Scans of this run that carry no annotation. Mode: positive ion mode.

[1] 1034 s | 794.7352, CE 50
strong (>30%): 230.169 177.884 112.109 110.072 86.097 84.081

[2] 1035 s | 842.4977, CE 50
strong (>30%): 830.435 767.447 654.365 513.567 445.208 424.220

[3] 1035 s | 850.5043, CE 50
strong (>30%): 767.453 654.367 500.078

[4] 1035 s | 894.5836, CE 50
strong (>30%): 767.439 753.927 721.275 654.366

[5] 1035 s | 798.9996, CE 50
strong (>30%): 767.442 748.387 656.874 655.373 654.362 637.338 573.313 553.306

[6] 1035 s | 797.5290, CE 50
strong (>30%): 772.931 772.428 768.446 767.439 693.387 655.362 654.356 637.334 553.310 524.248 497.216
medium (5-30%): 751.408 749.450 693.891 621.351 554.284 538.224 467.187

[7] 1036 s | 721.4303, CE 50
strong (>30%): 555.076

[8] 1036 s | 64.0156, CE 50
strong (>30%): 53.210 52.953 45.524

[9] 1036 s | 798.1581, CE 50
strong (>30%): 767.442 654.354

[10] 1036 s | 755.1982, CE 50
strong (>30%): 456.091 365.678 345.013 228.644 93.661

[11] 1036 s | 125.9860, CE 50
strong (>30%): 108.045 84.960 56.009 52.893

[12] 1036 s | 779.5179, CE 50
strong (>30%): 4479.708 1477.190

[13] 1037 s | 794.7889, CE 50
strong (>30%): 726.217 676.916 669.195 658.844 639.607 630.733 605.465 577.454 547.821 518.971 466.034 436.783 400.728

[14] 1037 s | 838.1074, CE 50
strong (>30%): 798.298 233.162 211.013 137.904 129.102 120.080 110.072 95.059 90.980

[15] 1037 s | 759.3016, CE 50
strong (>30%): 668.961 655.363

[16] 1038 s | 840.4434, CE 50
strong (>30%): 768.446 767.445 654.360 637.311 467.182
medium (5-30%): 777.440 655.349 635.339 426.829 425.213

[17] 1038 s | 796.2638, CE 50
strong (>30%): 732.416 492.964

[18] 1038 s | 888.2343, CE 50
strong (>30%): 129.102 120.081 110.071
medium (5-30%): 136.076

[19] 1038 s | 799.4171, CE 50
strong (>30%): 792.407 767.450 725.427 655.350 654.355

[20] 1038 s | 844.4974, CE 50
strong (>30%): 834.503 767.445 654.359 645.883 612.377 553.303

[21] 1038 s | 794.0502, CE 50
strong (>30%): 494.391 386.744 125.974 110.072 84.081

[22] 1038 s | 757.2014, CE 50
strong (>30%): 655.350 654.357 553.308 538.225 467.191

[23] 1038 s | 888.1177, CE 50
strong (>30%): 874.736 870.844 812.798 769.210 727.856 618.829 606.001 479.135 471.663 452.618 445.602

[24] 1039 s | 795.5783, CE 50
strong (>30%): 129.102 120.080 110.072 84.081

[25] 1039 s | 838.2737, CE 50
strong (>30%): 110.071
medium (5-30%): 136.075 129.103 120.081

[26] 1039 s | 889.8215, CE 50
strong (>30%): 767.451

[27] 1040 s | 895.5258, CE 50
strong (>30%): 782.860 434.696

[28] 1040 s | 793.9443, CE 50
strong (>30%): 756.062 712.711 382.727 200.188 110.072

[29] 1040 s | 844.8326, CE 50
strong (>30%): 671.949 664.423 485.294

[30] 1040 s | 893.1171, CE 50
strong (>30%): 866.489 772.432 767.445 654.358 592.322 497.229 483.454 466.274

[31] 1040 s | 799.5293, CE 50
strong (>30%): 772.918 767.442 654.355 637.331 631.853 553.314 443.235 407.063 400.162

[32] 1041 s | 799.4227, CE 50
strong (>30%): 767.452 749.460 654.366 538.221 467.185

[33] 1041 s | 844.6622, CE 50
strong (>30%): 772.434 655.350 654.360 621.839 494.815 456.697

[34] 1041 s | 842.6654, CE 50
strong (>30%): 767.439 708.183 654.356 637.344

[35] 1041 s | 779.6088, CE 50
strong (>30%): 493.267

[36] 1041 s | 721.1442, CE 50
strong (>30%): 654.363 581.829

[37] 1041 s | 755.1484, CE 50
strong (>30%): 262.450 212.396 99.058 98.296 91.976

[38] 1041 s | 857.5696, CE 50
strong (>30%): 824.062 780.378 762.699 728.070

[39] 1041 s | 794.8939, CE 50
strong (>30%): 290.237 228.431 191.502 130.562 110.071 90.959

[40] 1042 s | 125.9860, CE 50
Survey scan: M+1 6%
strong (>30%): 108.045 84.960

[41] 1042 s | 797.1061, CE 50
strong (>30%): 772.924 768.450 767.441 749.436 655.360 654.356 636.848 553.312 538.223 467.190
medium (5-30%): 773.443 693.379 656.367 637.326 621.345 524.246 445.208 400.162

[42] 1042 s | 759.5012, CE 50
strong (>30%): 750.702 721.443 474.346 446.415

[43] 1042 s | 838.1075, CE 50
strong (>30%): 361.063 305.952 188.158 110.071

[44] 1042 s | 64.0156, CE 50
strong (>30%): 57.937

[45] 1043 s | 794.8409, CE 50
strong (>30%): 769.080 158.536 127.827 85.823

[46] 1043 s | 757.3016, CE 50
strong (>30%): 654.357 637.338 536.296 467.186

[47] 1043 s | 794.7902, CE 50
strong (>30%): 171.892 167.167 115.804 97.194

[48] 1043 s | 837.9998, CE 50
strong (>30%): 284.177 129.102 110.072 100.900

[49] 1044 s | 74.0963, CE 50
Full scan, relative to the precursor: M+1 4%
strong (>30%): 74.096
medium (5-30%): 46.065

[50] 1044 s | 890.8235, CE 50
strong (>30%): 866.508 820.479 768.445 767.439 654.357 554.291 553.308
medium (5-30%): 772.914 749.441 656.364 655.358 593.338 546.257 538.223 484.287 467.190 466.278 400.162

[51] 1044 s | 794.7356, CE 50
strong (>30%): 270.582 228.421 165.233 110.072 100.559

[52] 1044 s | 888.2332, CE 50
strong (>30%): 129.102 110.071
medium (5-30%): 130.494 120.081

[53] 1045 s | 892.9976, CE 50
strong (>30%): 654.363 571.657 553.306

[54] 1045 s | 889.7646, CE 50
strong (>30%): 2110.605 1957.874 1409.944 1219.660 890.655

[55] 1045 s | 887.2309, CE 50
strong (>30%): 784.008 734.233 442.567

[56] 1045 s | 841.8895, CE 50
strong (>30%): 820.475 772.425 768.458 767.443 754.175 749.445 654.360 638.331 553.311 524.243 451.243 418.214 400.164

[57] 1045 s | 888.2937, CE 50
strong (>30%): 120.081 110.072
medium (5-30%): 409.937 211.102

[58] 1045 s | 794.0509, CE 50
strong (>30%): 631.318 223.981 212.982 196.943 110.072

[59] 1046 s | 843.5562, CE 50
strong (>30%): 801.925 767.446 654.360

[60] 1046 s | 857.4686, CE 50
strong (>30%): 841.698

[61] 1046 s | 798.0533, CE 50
strong (>30%): 651.342

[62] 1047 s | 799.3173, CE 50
strong (>30%): 767.447 654.363 582.323 427.352

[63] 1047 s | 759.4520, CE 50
strong (>30%): 4733.804 1429.771 1082.900 852.240 786.083

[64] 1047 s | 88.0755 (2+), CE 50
strong (>30%): 88.076 70.065 43.018
medium (5-30%): 155.418 94.592 90.703 84.465 52.975 43.054

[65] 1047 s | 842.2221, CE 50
strong (>30%): 767.456 654.366 459.379

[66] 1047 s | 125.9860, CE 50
strong (>30%): 108.045 51.655 42.644

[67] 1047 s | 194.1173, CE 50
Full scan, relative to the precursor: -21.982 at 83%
strong (>30%): 194.118 135.044 107.049 58.065
medium (5-30%): 88.080

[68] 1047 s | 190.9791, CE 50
strong (>30%): 105.963
medium (5-30%): 158.687 149.954

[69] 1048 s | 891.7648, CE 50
strong (>30%): 889.543 664.873 467.099

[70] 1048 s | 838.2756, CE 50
strong (>30%): 122.998 110.072

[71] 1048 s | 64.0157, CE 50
strong (>30%): 61.124 48.084

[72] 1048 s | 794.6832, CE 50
strong (>30%): 238.152 228.426 216.210 165.364

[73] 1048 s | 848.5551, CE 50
strong (>30%): 110.071
medium (5-30%): 551.424 129.102 120.081

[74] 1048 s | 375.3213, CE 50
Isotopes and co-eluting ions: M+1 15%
strong (>30%): 302.405 102.842 74.704 67.555 66.460

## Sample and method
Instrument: Thermo Orbitrap Exploris 240
Run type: pooled QC
Run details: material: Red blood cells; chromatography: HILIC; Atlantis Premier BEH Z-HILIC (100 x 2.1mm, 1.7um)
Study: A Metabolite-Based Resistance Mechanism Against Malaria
